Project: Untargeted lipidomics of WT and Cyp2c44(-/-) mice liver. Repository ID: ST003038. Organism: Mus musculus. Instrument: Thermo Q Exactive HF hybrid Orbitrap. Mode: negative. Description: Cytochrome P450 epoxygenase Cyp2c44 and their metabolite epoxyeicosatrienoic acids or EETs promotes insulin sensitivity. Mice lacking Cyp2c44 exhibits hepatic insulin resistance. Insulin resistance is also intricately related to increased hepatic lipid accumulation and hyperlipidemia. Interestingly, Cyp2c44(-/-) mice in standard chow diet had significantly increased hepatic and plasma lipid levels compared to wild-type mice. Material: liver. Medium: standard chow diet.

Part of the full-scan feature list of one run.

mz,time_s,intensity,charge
852.697,502,1.1e5,-
206.641,504,8.7e5,-
206.647,504,5.5e5,-
206.892,504,4.2e5,-
206.898,504,2.6e5,-
749.514,505,6.3e5,-
816.532,505,4.5e5,1
1570.087,506,1.3e6,1
740.547,506,9.6e5,1
1558.107,506,9.4e5,1
818.534,506,6.3e5,1
1494.056,506,3.6e5,1
897.552,506,1.8e5,1
1583.091,506,1.1e5,-
732.497,506,1.1e5,-
1584.123,507,1.3e6,1
1552.038,507,5.8e5,1
1534.107,507,4.1e5,-
762.427,507,3.3e5,-
822.557,507,2.2e5,-
763.594,507,2.0e5,-
300.960,507,1.8e5,-
763.447,507,1.6e5,-
869.556,507,1.2e5,-
1579.060,507,1.0e5,-
200.641,508,6.8e5,2
848.544,508,4.5e5,-
200.647,508,4.2e5,2
792.532,508,4.2e5,1
200.892,508,3.2e5,-
200.898,508,1.9e5,-
762.906,508,1.6e5,-
782.639,508,1.1e5,-
762.379,508,1.1e5,-
580.494,509,6.5e5,1
1506.131,509,2.8e5,-
796.550,509,2.3e5,-
757.307,509,2.1e5,-
554.479,509,1.8e5,-
1465.077,509,1.3e5,1
725.513,511,4.4e5,1
767.766,511,2.0e5,-
742.541,511,1.4e5,-
758.299,511,1.1e5,-
1594.099,511,1.1e5,-
1526.023,512,1.1e6,1
221.388,512,1.1e6,-
221.395,512,5.8e5,-
221.639,512,5.3e5,-
763.431,512,1.8e5,-
770.534,512,1.1e5,-
584.490,512,1.0e5,-
768.784,512,9.9e4,-
814.541,513,5.6e5,1
720.499,513,4.3e5,1
1554.047,513,4.2e5,1
879.043,513,3.4e5,-
300.963,513,2.7e5,-
221.646,513,2.7e5,-
837.586,513,1.5e5,-
1523.085,514,1.1e6,-
1478.024,514,6.7e5,-
1496.070,514,4.2e5,-
866.593,514,2.4e5,-
207.145,514,1.7e5,-
1535.084,514,1.5e5,-
1578.059,514,1.2e5,-
1572.101,515,1.3e6,1
904.607,515,1.0e6,1
1598.118,515,8.6e5,1
873.550,516,1.5e6,1
760.514,516,1.4e6,-
824.546,516,1.0e6,-
621.582,516,7.1e5,1
672.524,516,6.8e5,1
838.598,516,6.2e5,1
202.633,516,4.1e5,-
219.649,516,3.3e5,2
202.639,516,3.0e5,-
215.388,516,2.9e5,-
219.656,516,2.4e5,-
215.395,516,2.0e5,-
1512.036,516,1.9e5,-
219.900,516,1.7e5,-
745.562,516,1.6e5,-
798.538,516,1.2e5,-
769.807,516,1.2e5,-
1510.085,516,1.2e5,1
219.906,516,1.2e5,-
799.551,517,1.4e6,1
591.572,517,7.3e5,1
812.581,517,7.0e5,1
659.512,517,2.8e5,-
808.549,517,1.6e5,-
1480.038,518,1.3e6,1
749.582,518,9.9e5,1
1506.052,518,6.8e5,1
221.892,518,5.9e5,-
411.385,518,5.4e5,-
221.899,518,4.0e5,-
222.143,518,3.1e5,-
1536.105,518,2.8e5,1
881.026,518,2.5e5,-
894.172,518,2.5e5,-
1498.084,518,2.5e5,1
1464.035,518,2.5e5,-
887.066,518,2.3e5,-
1512.110,518,2.3e5,1
1484.062,518,2.0e5,-
222.150,518,2.0e5,-
925.582,518,1.6e5,-
1533.074,518,1.6e5,-
734.515,518,1.5e5,-
867.595,518,1.5e5,-
719.657,518,1.2e5,-
600.521,518,1.2e5,-
481.463,518,9.7e4,-
892.608,519,8.9e5,1
872.605,519,7.8e5,-
761.582,519,7.4e5,-
898.618,519,4.9e5,1
922.580,519,4.3e5,1
598.506,519,3.7e5,-
907.624,519,1.6e5,-
213.649,521,7.1e5,-
213.656,521,3.9e5,-
213.900,521,3.8e5,-
1559.125,521,2.6e5,-
1562.119,521,2.6e5,1
846.565,521,1.8e5,-
1588.151,522,2.9e5,1
1508.109,522,2.1e5,1
1500.104,522,1.8e5,1
1538.139,523,8.6e5,-
201.145,523,5.6e5,2
701.513,523,4.5e5,1
798.933,523,3.6e5,-
201.151,523,3.5e5,2
1540.148,523,3.4e5,-
201.396,523,2.6e5,-
805.669,523,2.1e5,-
872.564,523,1.8e5,-
201.402,523,1.6e5,-
812.544,524,1.3e6,1
1421.084,524,1.2e5,-
1582.086,525,1.4e6,1
1590.168,525,1.0e6,1
862.561,525,5.6e5,-
728.525,526,1.4e6,1
838.560,526,9.0e5,1
698.514,526,7.9e5,-
727.528,526,7.8e5,-
810.565,526,6.2e5,-
207.649,526,4.9e5,-
207.655,526,3.2e5,-
864.613,526,2.6e5,-
207.900,526,2.5e5,-
820.560,526,2.4e5,-
898.584,526,2.3e5,-
207.906,526,1.6e5,-
827.625,526,1.3e5,-
1471.100,526,1.3e5,1
755.542,526,1.3e5,-
928.595,526,1.0e5,-
1459.072,526,9.6e4,-
1558.087,528,1.1e6,1
863.566,528,9.5e5,1
724.527,528,6.2e5,1
608.527,528,6.0e5,1
761.295,528,5.0e5,-
771.839,528,4.6e5,-
650.497,528,3.7e5,-
1434.066,528,3.0e5,-
1527.120,528,2.6e5,-
1499.137,528,2.4e5,-
801.612,528,2.4e5,-
572.481,528,2.0e5,-
762.545,528,1.9e5,-
1408.053,528,1.1e5,-
771.574,528,1.1e5,-
736.529,529,4.2e5,-
837.550,529,3.8e5,-
880.531,529,2.5e5,-
700.555,529,1.7e5,-
630.514,529,1.2e5,-
214.153,529,1.0e5,-
1485.075,530,1.0e6,-
801.564,530,3.6e5,-
888.625,530,2.5e5,1
1541.133,530,2.3e5,-
1572.104,530,2.3e5,1
1159.718,530,2.2e5,1
1460.071,531,7.9e5,1
1518.086,531,6.2e5,1
690.508,531,5.8e5,1
915.595,531,5.6e5,1
737.536,531,5.3e5,-
814.560,531,4.4e5,1
1544.102,531,3.7e5,1
800.561,531,2.4e5,-
1454.877,531,2.4e5,1
1435.068,531,1.8e5,1
1493.080,531,1.3e5,-
866.631,531,1.1e5,1
762.568,532,1.0e6,-
840.613,532,7.5e5,1
1516.133,532,3.4e5,-
1411.078,532,2.8e5,1
908.638,533,1.4e6,1
771.565,533,1.2e6,-
777.612,533,1.2e6,-
1520.105,533,1.0e6,1
663.630,533,7.8e5,1
1494.092,533,7.4e5,1
815.631,533,7.2e5,-
1524.103,533,7.0e5,-
1562.116,533,4.6e5,1
1546.118,533,4.4e5,-
1550.114,533,4.2e5,-
840.575,533,3.5e5,1
1526.108,533,3.4e5,-
1211.753,533,3.1e5,1
1385.062,533,3.0e5,-
763.286,533,2.5e5,-
810.603,533,2.5e5,-
1528.126,533,2.4e5,1
810.532,533,2.3e5,1
712.528,533,2.3e5,-
679.624,533,1.5e5,-
768.149,533,1.3e5,-
1586.125,533,9.2e4,-
802.562,534,8.9e5,-
620.526,534,7.6e5,-
761.704,534,4.6e5,1
1568.166,534,2.5e5,1
687.520,534,2.0e5,-
747.688,534,1.9e5,1
828.574,534,1.8e5,-
619.604,534,1.4e5,1
649.614,534,1.3e5,-
204.650,534,9.4e4,-
677.646,535,8.7e5,1
1556.164,535,5.4e5,1
628.552,535,5.1e5,1
1582.177,535,4.3e5,1
622.541,535,4.1e5,-
891.593,535,4.1e5,1
1540.162,535,4.0e5,-
549.526,535,3.9e5,-
523.510,535,3.9e5,1
838.598,535,3.5e5,-
649.649,535,3.0e5,-
739.552,535,2.8e5,-
941.615,535,2.3e5,-
509.494,535,2.1e5,-
704.524,535,2.0e5,-
738.544,535,2.0e5,-
1451.131,537,1.1e6,1
1425.116,537,7.3e5,1
865.580,537,6.7e5,1
208.153,537,6.0e5,-
900.595,537,4.7e5,-
208.159,537,4.2e5,-
208.404,537,3.1e5,-
1489.141,537,2.9e5,-
208.410,537,2.1e5,-
1544.163,537,2.1e5,-
1046.725,537,2.0e5,-
676.527,538,4.8e5,1
755.564,538,3.2e5,-
1477.143,538,3.0e5,-
653.492,538,2.9e5,-
214.657,538,1.6e5,-
835.534,538,1.5e5,-
1387.073,538,1.3e5,1
715.512,538,1.1e5,-
892.645,539,1.2e6,1
1161.736,539,3.1e5,1
862.632,539,2.7e5,-
1022.722,539,2.4e5,1
897.636,539,2.2e5,-
1579.220,539,2.2e5,-
300.964,539,2.1e5,-
1413.087,539,1.4e5,1
691.661,540,7.8e5,1
731.694,540,7.4e5,1
1555.219,540,5.5e5,-
598.542,540,4.7e5,-
1213.767,540,4.0e5,1
805.726,540,2.4e5,-
207.412,540,2.3e5,-
1581.230,540,2.2e5,-
757.709,540,2.0e5,-
896.638,540,2.0e5,-
451.453,540,1.8e5,-
787.719,540,1.4e5,-
705.640,540,1.2e5,-
735.687,540,9.2e4,-
1482.905,541,1.3e6,1
1529.204,541,1.0e6,1
906.635,541,7.2e5,1
1490.119,541,5.9e5,-
749.703,541,5.9e5,1
1129.748,541,5.2e5,1
816.619,541,4.9e5,-
743.600,541,4.4e5,-
200.908,541,2.9e5,-
793.601,541,2.7e5,-
1557.232,541,2.2e5,-
652.549,541,1.3e5,-
733.709,542,1.4e6,1
890.640,542,1.2e6,1
714.544,542,1.1e6,-
1103.733,542,1.1e6,1
934.655,542,7.8e5,1
826.642,542,6.6e5,1
713.537,542,6.3e5,-
763.719,542,6.3e5,1
1263.833,542,6.0e5,1
777.734,542,5.8e5,1
894.659,542,5.7e5,-
698.550,542,4.8e5,-
767.608,542,2.7e5,-
740.560,542,2.6e5,-
1479.957,542,1.8e5,1
215.129,542,9.6e4,-
747.724,543,1.4e6,1
820.609,543,1.2e6,1
872.640,543,9.9e5,1
715.549,543,8.4e5,1
600.514,543,7.3e5,-
1074.751,543,6.2e5,1
826.561,543,4.1e5,1
775.719,543,3.8e5,1
741.596,543,3.8e5,-
809.589,543,3.7e5,-
627.532,543,3.3e5,-
703.662,543,2.6e5,1
537.526,543,2.3e5,-
1463.961,543,2.1e5,1
763.682,543,2.1e5,-
791.713,543,1.7e5,-
642.568,543,1.7e5,-
801.735,543,1.6e5,-
860.778,543,1.3e5,-
898.654,543,1.1e5,-
889.783,543,1.0e5,-
998.724,544,8.7e5,1
1048.739,544,8.4e5,1
732.555,544,7.0e5,1
647.635,544,6.9e5,1
791.749,544,3.2e5,1
878.593,544,2.5e5,1
807.743,544,1.7e5,-
863.768,544,1.3e5,-
214.969,544,1.2e5,-
565.521,544,1.2e5,-
933.812,544,1.1e5,-
650.654,544,9.9e4,-
806.649,545,1.3e6,-
673.651,545,8.8e5,1
1189.768,545,7.3e5,1
936.670,545,5.6e5,-
712.567,545,4.7e5,-
850.563,545,4.2e5,1
803.750,547,1.4e6,1
846.604,547,1.4e6,-
1050.754,547,1.3e6,1
910.656,547,1.2e6,1
721.671,547,9.5e5,1
661.651,547,8.0e5,1
807.613,547,8.0e5,1
872.683,547,4.8e5,-
759.725,547,4.7e5,1
819.742,547,4.3e5,1
861.791,547,4.0e5,1
889.823,547,3.9e5,1
204.412,547,3.5e5,-
1163.753,547,3.0e5,-
815.789,547,2.3e5,1
903.798,547,1.9e5,-
859.776,547,1.9e5,-
855.598,547,1.8e5,-
917.816,547,1.8e5,-
833.757,547,1.7e5,1
905.816,547,1.6e5,-
1215.781,547,1.6e5,-
871.817,547,1.4e5,-
771.723,547,1.2e5,-
931.830,547,1.1e5,-
682.600,548,1.5e6,1
885.551,548,1.4e6,1
551.542,548,1.3e6,1
1016.727,548,1.2e6,1
708.616,548,1.1e6,1
784.587,548,1.0e6,1
912.670,548,9.1e5,1
565.557,548,9.1e5,1
773.740,548,8.9e5,1
789.735,548,6.5e5,1
